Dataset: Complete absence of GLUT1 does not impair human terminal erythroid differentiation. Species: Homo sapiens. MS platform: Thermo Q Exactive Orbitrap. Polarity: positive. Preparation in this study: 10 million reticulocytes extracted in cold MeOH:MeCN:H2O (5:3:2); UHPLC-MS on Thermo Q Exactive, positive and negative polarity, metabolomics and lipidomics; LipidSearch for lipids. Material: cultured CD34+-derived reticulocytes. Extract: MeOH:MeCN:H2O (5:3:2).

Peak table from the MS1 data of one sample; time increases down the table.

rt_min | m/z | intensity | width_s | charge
0.71 | 753.257 | 3.0e4 | 1 | -
0.71 | 113.071 | 3.2e5 | 7 | -
0.71 | 93.012 | 4.1e4 | 5 | -
0.71 | 367.044 | 3.1e4 | 8 | -
0.71 | 240.925 | 2.4e4 | 5 | -
0.73 | 145.097 | 5.5e4 | 6 | -
0.73 | 586.168 | 4.3e4 | 3 | -
0.73 | 485.999 | 2.2e4 | 4 | -
0.73 | 185.979 | 1.6e4 | 4 | -
0.74 | 131.082 | 5.1e4 | 41 | -
0.75 | 106.087 | 3.3e4 | 5 | -
0.75 | 89.072 | 1.9e4 | 4 | -
0.75 | 88.076 | 1.1e5 | 7 | -
0.75 | 76.076 | 8.5e4 | 5 | -
0.75 | 117.102 | 8.4e4 | 8 | -
0.75 | 104.071 | 4.0e4 | 16 | -
0.76 | 230.964 | 5.2e4 | 5 | -
0.76 | 299.013 | 2.8e4 | 11 | -
0.76 | 128.071 | 2.2e4 | 56 | -
0.76 | 319.193 | 1.8e4 | 5 | -
0.76 | 741.193 | 1.6e4 | 2 | -
0.76 | 191.102 | 1.5e4 | 4 | -
0.77 | 246.938 | 2.5e4 | 5 | -
0.77 | 224.062 | 2.0e4 | 4 | -
0.77 | 208.982 | 1.4e5 | 10 | -
0.77 | 284.163 | 6.5e4 | 7 | -
0.77 | 182.029 | 6.0e4 | 6 | -
0.77 | 373.046 | 3.8e4 | 6 | -
0.78 | 450.018 | 7.0e4 | 12 | -
0.78 | 297.082 | 6.8e4 | 65 | -
0.78 | 159.013 | 5.1e4 | 6 | -
0.78 | 372.100 | 3.4e4 | 60 | -
0.78 | 157.122 | 2.9e4 | 60 | -
0.78 | 229.907 | 2.5e4 | 11 | -
0.78 | 471.999 | 1.9e4 | 4 | -
0.78 | 205.086 | 1.6e4 | 2 | -
0.78 | 133.097 | 1.5e4 | 4 | -
0.79 | 115.087 | 2.7e4 | 12 | -
0.79 | 637.157 | 2.2e4 | 2 | -
0.79 | 460.183 | 1.8e4 | 4 | -
0.79 | 141.006 | 1.5e4 | 5 | -
0.79 | 200.103 | 1.5e5 | 4 | -
0.79 | 233.059 | 1.2e5 | 4 | -
0.79 | 140.995 | 1.1e5 | 42 | -
0.79 | 635.140 | 1.0e5 | 4 | 1
0.79 | 180.086 | 7.9e4 | 13 | -
0.79 | 150.058 | 4.0e4 | 6 | -
0.79 | 445.119 | 3.7e4 | 58 | -
0.79 | 293.025 | 3.5e4 | 15 | -
0.79 | 657.121 | 2.9e4 | 5 | -
0.79 | 116.017 | 2.8e4 | 4 | -
0.79 | 397.987 | 2.1e4 | 4 | -
0.79 | 270.966 | 2.0e4 | 4 | -
0.79 | 283.263 | 2.0e4 | 55 | -
0.79 | 129.934 | 1.7e4 | 10 | -
0.80 | 183.076 | 2.8e5 | 5 | 1
0.80 | 187.000 | 1.7e5 | 39 | -
0.80 | 372.544 | 1.2e5 | 15 | -
0.80 | 546.189 | 1.0e5 | 5 | 1
0.80 | 133.927 | 8.0e4 | 15 | -
0.80 | 317.196 | 6.3e4 | 7 | -
0.80 | 148.097 | 5.9e4 | 58 | -
0.80 | 308.582 | 4.9e4 | 4 | -
0.80 | 256.080 | 4.3e4 | 6 | -
0.80 | 412.138 | 4.1e4 | 4 | -
0.80 | 76.023 | 4.0e4 | 4 | -
0.80 | 356.076 | 3.6e4 | 14 | -
0.80 | 290.080 | 3.2e4 | 3 | -
0.80 | 133.930 | 2.6e4 | 14 | -
0.80 | 544.081 | 2.6e4 | 4 | -
0.80 | 615.173 | 2.4e4 | 2 | -
0.80 | 291.064 | 2.2e4 | 3 | -
0.80 | 272.052 | 2.1e4 | 2 | -
0.80 | 371.036 | 2.1e4 | 7 | -
0.80 | 281.922 | 1.9e4 | 8 | -
0.80 | 191.048 | 1.7e4 | 8 | -
0.80 | 298.570 | 1.7e4 | 2 | -
0.80 | 345.893 | 1.5e4 | 3 | -
0.81 | 198.097 | 1.5e5 | 17 | -
0.81 | 234.097 | 6.1e4 | 4 | -
0.81 | 744.081 | 5.2e4 | 15 | -
0.81 | 171.026 | 3.9e4 | 6 | -
0.81 | 484.116 | 3.2e4 | 5 | -
0.81 | 340.080 | 2.5e4 | 11 | -
0.81 | 651.113 | 2.4e4 | 3 | -
0.81 | 259.021 | 2.1e4 | 9 | -
0.81 | 232.988 | 2.0e4 | 8 | -
0.81 | 275.567 | 1.9e4 | 3 | -
0.81 | 223.088 | 1.8e4 | 3 | -
0.81 | 245.058 | 1.8e4 | 3 | -
0.81 | 133.032 | 1.8e4 | 4 | -
0.81 | 366.096 | 1.8e4 | 6 | -
0.81 | 110.060 | 1.6e4 | 18 | -
0.81 | 306.093 | 2.5e5 | 6 | -
0.81 | 131.930 | 2.4e5 | 25 | -
0.81 | 274.092 | 1.8e5 | 6 | 1
0.81 | 470.143 | 1.7e5 | 5 | 1
0.81 | 328.074 | 1.5e5 | 6 | 1
0.81 | 172.977 | 1.5e5 | 9 | -
0.81 | 314.084 | 1.2e5 | 6 | -
0.81 | 371.101 | 1.1e5 | 71 | -
0.81 | 193.930 | 9.9e4 | 32 | -
0.81 | 263.088 | 8.6e4 | 5 | -
0.81 | 344.049 | 7.0e4 | 5 | -
0.81 | 149.940 | 6.4e4 | 15 | -
0.81 | 168.013 | 6.1e4 | 8 | -
0.81 | 388.109 | 3.5e4 | 4 | -
0.81 | 277.032 | 3.5e4 | 13 | -
0.81 | 174.953 | 3.3e4 | 12 | -
0.81 | 136.931 | 3.0e4 | 14 | -
0.81 | 204.187 | 2.6e4 | 2 | -
0.81 | 350.057 | 2.5e4 | 7 | -
0.81 | 492.125 | 2.3e4 | 5 | -
0.81 | 151.937 | 2.3e4 | 13 | -
0.81 | 211.940 | 2.2e4 | 4 | -
0.81 | 453.114 | 2.1e4 | 6 | -
0.81 | 154.982 | 1.9e4 | 7 | -
0.81 | 116.107 | 1.8e4 | 5 | -
0.81 | 113.024 | 1.7e4 | 53 | -
0.81 | 112.956 | 1.3e4 | 2 | -
0.82 | 330.058 | 7.1e4 | 4 | -
0.82 | 238.071 | 3.4e4 | 6 | -
0.82 | 177.958 | 2.3e4 | 19 | -
0.82 | 172.992 | 1.9e4 | 6 | -
0.82 | 171.138 | 1.8e4 | 52 | -
0.82 | 148.932 | 1.8e4 | 4 | -
0.82 | 143.950 | 1.7e4 | 9 | -
0.82 | 226.071 | 1.6e4 | 2 | -
0.83 | 217.020 | 4.4e4 | 8 | -
0.83 | 352.117 | 2.8e4 | 5 | -
0.83 | 131.034 | 2.7e4 | 6 | -
0.83 | 159.040 | 2.0e4 | 3 | -
0.83 | 238.130 | 1.7e4 | 7 | -
0.83 | 193.034 | 2.3e5 | 8 | -
0.83 | 320.090 | 1.0e5 | 6 | -
0.83 | 100.064 | 7.4e4 | 17 | -
0.83 | 396.143 | 6.7e4 | 5 | -
0.83 | 72.069 | 5.5e4 | 15 | -
0.83 | 72.045 | 5.2e4 | 25 | -
0.83 | 342.073 | 2.7e4 | 5 | -
0.83 | 358.046 | 2.4e4 | 4 | -
0.84 | 139.002 | 2.8e5 | 9 | 1
0.84 | 111.008 | 1.9e5 | 8 | -
0.84 | 157.013 | 1.2e5 | 8 | -
0.84 | 313.064 | 7.3e4 | 8 | -
0.84 | 68.998 | 4.7e4 | 8 | -
0.84 | 410.122 | 4.5e4 | 6 | -
0.84 | 144.997 | 4.2e4 | 8 | -
0.84 | 204.187 | 3.2e4 | 2 | -
0.84 | 558.067 | 3.2e4 | 8 | -
0.84 | 219.966 | 2.9e4 | 11 | -
0.84 | 87.056 | 2.4e4 | 38 | -
0.84 | 429.024 | 1.9e4 | 2 | -
0.85 | 407.043 | 1.9e4 | 2 | -
0.85 | 289.980 | 1.7e4 | 6 | -
0.85 | 168.989 | 3.1e4 | 30 | -
0.85 | 187.940 | 1.9e4 | 8 | -
0.85 | 168.065 | 1.2e4 | 2 | -
0.86 | 147.029 | 2.0e5 | 8 | -
0.86 | 446.083 | 3.1e4 | 6 | -
0.86 | 130.022 | 2.9e4 | 7 | -
0.86 | 329.038 | 2.8e4 | 6 | -
0.86 | 158.045 | 2.2e4 | 7 | -
0.86 | 112.972 | 1.8e4 | 8 | -
0.86 | 85.089 | 1.7e4 | 10 | -
0.87 | 424.101 | 2.2e5 | 9 | 1
0.87 | 291.082 | 7.7e4 | 9 | -
0.87 | 287.980 | 5.7e4 | 10 | -
0.87 | 291.951 | 4.3e4 | 12 | -
0.87 | 242.982 | 4.0e4 | 14 | -
0.87 | 211.064 | 3.0e4 | 8 | -
0.87 | 146.081 | 2.4e4 | 21 | -
0.87 | 167.143 | 2.4e4 | 58 | -
0.87 | 97.102 | 1.7e4 | 49 | -
0.87 | 97.077 | 1.7e4 | 5 | -
0.87 | 194.038 | 1.5e4 | 4 | -
0.87 | 143.034 | 3.3e4 | 61 | -
0.87 | 282.930 | 3.2e4 | 8 | -
0.87 | 269.160 | 2.4e4 | 7 | -
0.87 | 215.911 | 1.7e4 | 3 | -
0.87 | 652.052 | 1.6e4 | 5 | -
0.87 | 238.927 | 1.4e4 | 38 | -
0.87 | 97.040 | 1.4e4 | 8 | -
0.87 | 170.081 | 1.3e4 | 3 | -
0.88 | 88.084 | 4.7e4 | 57 | -
0.88 | 113.116 | 2.2e4 | 7 | -
0.88 | 122.984 | 1.5e4 | 5 | -
0.88 | 702.213 | 1.5e4 | 5 | -
0.88 | 554.175 | 1.3e4 | 4 | -
0.89 | 130.982 | 4.8e4 | 10 | -
0.89 | 87.092 | 4.2e4 | 41 | -
0.89 | 589.043 | 1.7e4 | 3 | -
0.89 | 71.050 | 1.6e4 | 8 | -
0.89 | 185.153 | 1.4e4 | 48 | -
0.89 | 133.097 | 1.3e4 | 2 | -
0.89 | 182.081 | 1.8e5 | 6 | -
0.89 | 349.117 | 8.9e4 | 5 | -
0.89 | 153.998 | 8.7e4 | 8 | -
0.89 | 199.075 | 6.9e4 | 65 | -
0.89 | 179.093 | 6.1e4 | 26 | -
